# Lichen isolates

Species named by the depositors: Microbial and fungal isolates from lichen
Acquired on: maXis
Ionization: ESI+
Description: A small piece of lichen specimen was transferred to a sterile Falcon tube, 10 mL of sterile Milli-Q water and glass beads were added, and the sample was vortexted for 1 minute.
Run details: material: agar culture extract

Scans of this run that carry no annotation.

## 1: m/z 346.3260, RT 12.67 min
strong (>30%): 310.3088 311.3004 328.3204 329.3238
medium (5-30%): 96.0819 137.0250 139.0548 151.0863 162.1513 184.8638 218.9605 245.8660 247.1003 258.3222 265.8716 267.2624 279.8697 279.8997 286.8719 286.9259 290.0664 291.1691 292.2922 292.3284 298.1248 298.3114 301.1359 313.2153 314.0719 320.9341 325.1122 328.8480 332.4054 344.1389 344.3108

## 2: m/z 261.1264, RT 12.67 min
strong (>30%): 261.1292
medium (5-30%): 99.9518 100.0194 142.9828 176.9696 189.1532 199.8556 203.0279 205.1376 209.1278 215.8381 226.9216 228.8927 239.9876 258.8887 259.1706

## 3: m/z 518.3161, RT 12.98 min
strong (>30%): 184.0730 518.3227
medium (5-30%): 185.0816 186.0755 261.2030 410.9120 465.4598 500.3654 515.3486
weak (<5%): 103.9285 105.9367 125.0084 154.8476 155.9890 156.9176 183.9989 184.1069 184.8910 209.1337 311.1688 317.9675 326.9020 351.0541 368.8265 369.3657 382.7115 400.0909 438.0214 451.4821 456.9795 461.8214 462.8013 495.2763 502.3040 516.1459 516.7294

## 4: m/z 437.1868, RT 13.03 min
strong (>30%): 135.1352 146.9705 173.0230 181.0438 188.0708 188.9152 195.0315 231.0659 242.2655 248.8649 253.7427 296.0905 303.1125 308.9643 333.9750 338.3100 340.1980 348.0287 359.7740 364.0184 377.8138 379.2422 381.2448 384.2977 407.7871 418.1370 421.3621 422.2832

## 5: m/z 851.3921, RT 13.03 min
strong (>30%): 437.1924
medium (5-30%): 239.1682 438.1922 439.1983 491.7964
weak (<5%): 161.0204 170.0098 237.7729 351.4009 397.8368 437.7964 441.3642 760.3528 833.7462

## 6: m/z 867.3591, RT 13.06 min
strong (>30%): 453.1671
medium (5-30%): 452.1424 454.1678 455.1654 456.1704
weak (<5%): 74.9613 216.0958 365.1133 365.9732 437.1944 452.2694 452.8644 453.0951 453.9015 455.0461 457.1799 694.7093 737.2781 809.0429 839.7982 843.9677 864.3964

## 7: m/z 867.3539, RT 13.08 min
strong (>30%): 453.1663
medium (5-30%): 454.1683 455.1725 456.1780
weak (<5%): 112.9739 188.0928 226.0592 306.7365 345.0058 406.2897 418.9966 435.2145 437.1848 437.2169 445.2618 451.0849 453.0315 453.2391 456.1491 496.0609 597.1711 599.3618 661.0188 754.5308 862.0221

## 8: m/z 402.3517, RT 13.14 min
strong (>30%): 283.2623 402.3574
medium (5-30%): 284.2671
weak (<5%): 77.9334 95.0858 95.9436 97.0738 102.0984 114.0895 122.1063 135.1249 137.1302 144.1086 162.9052 169.1547 179.9852 182.0068 193.0357 199.8532 220.2055 237.8469 238.2768 247.1852 249.1826 263.0788 270.9688 281.9752 285.2662 286.2761 294.9175 301.3265 319.2753 360.3373 362.4296 383.9005 400.4180

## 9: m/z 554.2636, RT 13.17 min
strong (>30%): 554.2717
medium (5-30%): 75.9380 165.9755 210.1194 226.9519 230.0961 294.2820 308.9437 337.1181 392.7406 411.0658 421.4366 427.9417 437.2058 447.7813 483.2059 499.7562 516.7617 527.2803 529.9521 539.5205 540.0060 552.2442
weak (<5%): 396.1991

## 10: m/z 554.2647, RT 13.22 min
strong (>30%): 117.9588 150.0459 177.0676 233.0089 252.1789 263.7696 287.1754 295.2657 303.2084 334.1677 366.3232 380.0450 417.2827 421.9796 427.2159 428.2170 437.3592 452.3874 473.8966 500.9665 509.3764 513.7024 515.2237 526.2731 526.3378 529.5024 533.3059 535.1184 539.1869 543.2383 548.0316 549.7569 551.7747 552.0413

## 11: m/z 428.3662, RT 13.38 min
strong (>30%): 309.2776 428.3713
medium (5-30%): 310.2822 378.0111
weak (<5%): 70.9329 97.0973 99.0446 109.0963 110.1048 172.9996 173.0755 185.8884 202.9034 211.0944 226.9559 231.8501 245.2270 246.1036 251.2351 279.1513 293.7666 295.0233 308.7058 311.2856 343.9457 353.1795 355.0297 367.8795 381.3191 408.1855 410.2873 426.3127

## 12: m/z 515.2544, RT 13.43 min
strong (>30%): 78.9610 182.9635 202.9030 263.1072 286.9021 309.1180 312.0398 315.9262 342.7760 378.3394 388.2090 403.2657 414.9398 425.3221 431.0508 432.8337 446.1813 454.2061 460.2226 484.1679 487.2603 493.2006 512.3226 513.0707 513.3570

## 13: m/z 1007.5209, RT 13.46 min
strong (>30%): 515.2615 516.2657
medium (5-30%): 517.2670
weak (<5%): 71.8795 71.9149 214.0082 219.0956 222.0990 264.3318 310.9679 314.1488 325.3022 365.1653 397.0027 425.7403 426.1428 431.4346 434.3499 459.9273 469.3399 478.9610 481.9450 488.8865 491.6629 512.2452 513.7419 514.2518 515.1323 516.3389 601.1593 602.1357 611.8447 771.0963 778.4478 899.1255 943.9901

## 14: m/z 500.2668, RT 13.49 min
strong (>30%): 500.2725
medium (5-30%): 93.0740 95.0196 105.0697 120.9651 137.1251 139.1368 147.1200 164.0062 195.0091 237.1575 263.2331 271.2957 289.0298 319.2780 337.2748 433.4881 457.2293 458.2356 475.0710 492.2109 498.3456
weak (<5%): 59.0615 78.9715 167.9863 176.9933 206.8428 293.1334 305.8373 338.2780 349.6641 427.8954 453.2043 455.1682 459.2310 497.4396

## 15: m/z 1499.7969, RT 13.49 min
strong (>30%): 515.2632
medium (5-30%): 516.2637 517.2709 1007.5307 1008.5607
weak (<5%): 172.0320 174.0900 175.9727 243.2545 298.3549 424.7722 449.8252 467.7335 493.2845 505.4172 511.2958 513.2148 515.1937 518.2639 518.8392 537.2563 886.7619 1008.5161 1013.5453 1017.5602 1250.6648 1257.3676 1420.6497

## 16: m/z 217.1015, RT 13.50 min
strong (>30%): 217.1053
medium (5-30%): 82.0161 83.9358 87.1072 166.8096 176.1445 176.9775 215.0961 215.1282

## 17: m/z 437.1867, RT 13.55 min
strong (>30%): 136.0482 160.0847 179.0647 187.1030 192.7671 206.9803 237.9262 266.0598 271.8535 288.1914 289.2737 304.1273 319.2426 321.9760 331.3719 374.9712 376.1630 387.9856 415.8364 419.1263 421.3557 426.0441
medium (5-30%): 157.0796 196.1030 268.1318 291.3253 327.9606 393.0041 393.1817 401.1543 422.3535

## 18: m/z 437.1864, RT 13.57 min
strong (>30%): 437.1929
medium (5-30%): 101.0512 137.0577 140.0470 154.0585 156.0835 156.9599 166.1189 196.1254 210.1076 225.1054 231.9866 245.8318 264.9735 279.0812 294.8897 295.0093 311.8080 313.8886 318.1591 320.0257 320.8522 339.2882 340.2788 343.8457 355.7122 378.2816 383.2684 392.2038 393.8216 395.1261 420.3050 421.3561 422.4581 432.4987 434.0730

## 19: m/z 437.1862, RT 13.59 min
strong (>30%): 437.1926
medium (5-30%): 105.0617 159.0741 174.8289 196.1060 225.1323 237.1441 247.1286 266.1736 268.9637 280.9964 282.0015 303.1135 304.1206 307.2350 328.9492 355.2581 357.8776 365.2003 371.0238 371.0813 384.1339 386.7754 386.8224 390.0665 391.4671 397.1979 400.9114 414.8064 419.2774 421.3593 422.3627

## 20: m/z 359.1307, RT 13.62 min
strong (>30%): 359.1353
medium (5-30%): 140.9647 156.0784 210.9537 212.1376 227.0325 230.7331 245.2859 256.9326 332.8700 338.8593 342.1279 357.0421

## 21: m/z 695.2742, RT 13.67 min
strong (>30%): 359.1376
medium (5-30%): 162.0477 183.0232 193.7969 196.1034 226.0923 226.9580 243.1495 261.2934 262.1692 272.0378 317.9040 342.8026 346.1530 347.8288 360.1355 361.1273 361.1538 381.1276 437.1918 483.5824 521.3688 546.0262 625.2415 651.0785 679.7820
weak (<5%): 301.1013

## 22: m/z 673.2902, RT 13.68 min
strong (>30%): 196.1128 337.1559 338.1594
medium (5-30%): 67.0972 106.0638 140.0684 143.0497 146.9780 158.9664 171.0158 171.8863 173.9644 174.0090 176.9911 178.0810 180.1400 181.9692 182.0832 182.1142 197.1168 198.1190 284.9441 291.7099 294.1626 299.1572 302.9629 307.1482 337.2754 339.1813 483.2585 485.6548 523.1791 543.3181 554.5891 670.4065 671.2776

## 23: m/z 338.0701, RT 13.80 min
strong (>30%): 182.0803 196.1128
medium (5-30%): 105.8713 108.1401 113.8898 125.0223 133.1392 136.0811 138.0874 154.0588 155.0957 167.0748 182.2029 184.8858 189.9785 197.0662 197.0938 197.1146 197.8213 198.1225 230.1807 239.1564 240.0961

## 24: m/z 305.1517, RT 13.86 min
strong (>30%): 66.9798 97.9284 107.0456 185.9749 210.7859 228.1193 235.8984 244.1276 248.8302 262.8570 264.0184 279.1674 280.8660 281.7506 285.2728 286.3091 287.9178 289.3514 290.6971 295.1492 303.2324

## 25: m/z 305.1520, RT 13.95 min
strong (>30%): 305.1565
medium (5-30%): 149.0262 239.1606 299.8975 303.1366
weak (<5%): 108.0427 114.9776 130.9617 161.8702 205.0836 214.1428 217.9047 240.9755 244.9934 246.2284 247.1600 263.1270 263.9185 267.8584 272.8096 276.9078 280.8764 281.2334 294.1759 302.9025

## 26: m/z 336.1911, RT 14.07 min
strong (>30%): 336.1960
medium (5-30%): 130.0659 135.0822 154.0593 175.1398 195.0540 196.1125 199.9291 200.0051 200.0710 201.0741 214.0840 228.0976 232.0839 239.1655 240.1114 243.1265 260.1428 260.7338 262.0757 265.1003 283.1059 297.8745 316.3020 322.7771
weak (<5%): 65.8946 115.0524 142.9283 182.0802 198.1300 198.9987 245.1866 254.1078 262.9496 305.0519 317.1840

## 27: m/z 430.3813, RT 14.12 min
strong (>30%): 311.2927 312.2993
medium (5-30%): 123.1158 167.1418 217.9198 309.2065 370.1702
weak (<5%): 113.8453 120.9260 146.0843 158.9741 164.9848 189.0990 191.1903 194.7847 226.9492 283.2436 293.2010 307.1660 310.3765 313.3072 338.3658 347.1354 366.7242 368.2428 379.6658 401.1994 407.4988 416.2640 428.3804

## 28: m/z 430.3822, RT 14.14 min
strong (>30%): 311.2942
medium (5-30%): 312.2961
weak (<5%): 95.0859 102.0884 108.0905 109.1015 127.1499 139.1161 163.1543 168.0255 175.0372 177.1633 181.1567 206.8606 213.8257 239.0918 245.7324 249.9530 283.8768 290.1891 300.9985 303.9893 311.3800 313.3002 314.2983 315.2270 325.7880 331.7243 350.7863 373.1129 390.8498 393.1985 404.9833 409.4052 412.7586 420.9834

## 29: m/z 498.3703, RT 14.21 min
strong (>30%): 236.1494
medium (5-30%): 63.9081 85.0668 113.8473 144.1015 147.1301 162.1111 184.0739 185.0727 197.8493 200.1319 211.7818 218.0755 226.9521 237.1515 250.2552 288.1685 311.2782 329.2495 351.3233 362.9946 363.7723 374.8180 393.3051 419.2574 435.6718 455.3353 455.8620 460.4118 469.0013 473.1570 477.0006 477.4310 485.0061 496.3354 496.4562

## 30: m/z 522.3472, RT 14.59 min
strong (>30%): 184.0729 522.3527
medium (5-30%): 125.0153 173.8065 183.9772 184.0042 184.8908 185.0789 219.1342 225.0993 248.1306 269.2149 279.8030 325.1516 331.2994 338.2732 391.9749 446.2528 479.1708 481.9282 485.3029 491.4827 519.0524 520.1776 520.3458 520.8042
weak (<5%): 433.2782
